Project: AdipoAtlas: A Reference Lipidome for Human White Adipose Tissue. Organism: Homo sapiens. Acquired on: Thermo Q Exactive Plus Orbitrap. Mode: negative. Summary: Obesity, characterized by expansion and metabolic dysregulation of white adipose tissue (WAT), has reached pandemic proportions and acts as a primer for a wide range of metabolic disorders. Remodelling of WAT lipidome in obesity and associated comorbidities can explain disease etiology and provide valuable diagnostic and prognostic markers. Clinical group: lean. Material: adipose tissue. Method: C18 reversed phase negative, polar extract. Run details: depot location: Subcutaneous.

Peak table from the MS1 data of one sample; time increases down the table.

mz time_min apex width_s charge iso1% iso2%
206.834 0.49 2.1e5 3 - - -
116.928 0.50 7.1e5 2 - - -
159.887 0.50 4.5e5 2 - - -
224.909 0.50 2.9e5 2 - - -
196.885 0.50 2.6e5 3 - - -
197.890 0.50 2.3e5 15 - - -
115.921 0.50 1.8e5 2 - - -
324.846 0.50 1.8e5 5 - - -
161.885 0.50 1.5e5 5 - - -
153.900 0.50 1.2e5 15 - - -
161.884 0.50 1.1e5 3 - - -
152.895 0.50 8.2e4 2 - - -
180.900 0.51 1.2e6 9 1 3 31
207.918 0.51 1.1e6 3 - - -
480.793 0.51 1.1e6 2 - - -
337.859 0.51 1.1e6 2 - - -
292.869 0.51 9.5e5 3 - - -
396.788 0.51 9.2e5 2 - - -
340.854 0.51 8.9e5 2 - - -
628.719 0.51 8.7e5 2 1 21 37
136.910 0.51 7.8e5 9 - - -
163.929 0.51 7.2e5 3 - - -
101.952 0.51 6.4e5 3 - - -
325.854 0.51 6.3e5 3 - - -
148.919 0.51 6.0e5 3 - - -
103.949 0.51 6.0e5 2 - - -
100.905 0.51 5.8e5 4 - - -
305.860 0.51 5.5e5 3 - - -
187.942 0.51 5.5e5 3 - - -
321.872 0.51 5.4e5 2 - - -
264.874 0.51 5.1e5 3 - - -
700.649 0.51 4.7e5 2 1 24 27
280.869 0.51 4.3e5 3 - - -
350.910 0.51 3.8e5 3 - - -
205.936 0.51 3.7e5 2 - - -
121.029 0.51 3.5e5 7 1 8 -
348.859 0.51 3.3e5 2 - - -
194.924 0.51 3.2e5 2 - - -
240.911 0.51 2.8e5 2 - - -
339.857 0.51 2.5e5 3 1 22 -
486.784 0.51 2.4e5 3 - - -
138.907 0.51 2.4e5 4 - - -
312.860 0.51 2.2e5 2 - - -
472.760 0.51 2.1e5 3 - - -
294.869 0.51 2.0e5 2 - - -
776.650 0.51 1.9e5 2 - - -
263.866 0.51 1.9e5 3 - - -
104.929 0.51 1.8e5 2 - - -
421.796 0.51 1.8e5 2 - - -
232.932 0.51 1.7e5 3 - - -
394.793 0.51 1.7e5 2 - - -
627.722 0.51 1.7e5 2 - - -
304.869 0.51 1.7e5 2 - - -
774.649 0.51 1.7e5 3 - - -
362.875 0.51 1.6e5 3 - - -
332.868 0.51 1.6e5 2 - - -
698.653 0.51 1.6e5 2 1 50 -
104.928 0.51 1.6e5 3 - - -
351.853 0.51 1.6e5 2 - - -
340.835 0.51 1.5e5 4 - - -
626.723 0.51 1.5e5 2 - - -
499.779 0.51 1.4e5 2 - - -
316.870 0.51 1.3e5 2 - - -
349.867 0.51 1.3e5 2 - - -
250.858 0.51 1.1e5 3 - - -
398.759 0.51 1.1e5 5 - - -
412.784 0.51 1.1e5 2 - - -
342.851 0.51 1.1e5 2 - - -
150.934 0.51 1.1e5 3 - - -
494.789 0.51 1.0e5 2 - - -
162.878 0.51 1.0e5 2 - - -
101.941 0.51 1.0e5 4 - - -
118.041 0.51 1.0e5 9 - - -
323.858 0.51 1.0e5 3 - - -
149.937 0.51 1.0e5 2 - - -
290.873 0.51 9.7e4 2 - - -
632.714 0.51 9.7e4 3 - - -
311.862 0.51 9.7e4 2 - - -
245.983 0.51 9.3e4 3 - - -
178.904 0.51 9.3e4 2 - - -
327.830 0.51 9.0e4 6 - - -
386.841 0.51 8.6e4 5 - - -
254.866 0.51 8.3e4 3 - - -
342.815 0.51 7.9e4 8 - - -
324.859 0.51 7.7e4 2 - - -
469.781 0.51 7.6e4 5 - - -
703.636 0.51 7.2e4 3 - - -
366.905 0.51 7.1e4 5 - - -
298.855 0.51 7.1e4 4 - - -
193.926 0.51 7.0e4 3 - - -
550.726 0.51 6.8e4 4 - - -
147.921 0.51 6.8e4 2 - - -
269.212 0.51 6.6e4 3 - - -
355.849 0.51 6.5e4 4 - - -
848.579 0.51 6.5e4 2 - - -
229.937 0.51 6.5e4 3 - - -
172.958 0.51 6.3e4 4 - - -
479.796 0.51 6.1e4 3 - - -
150.916 0.51 6.0e4 3 - - -
162.933 0.51 5.8e4 4 - - -
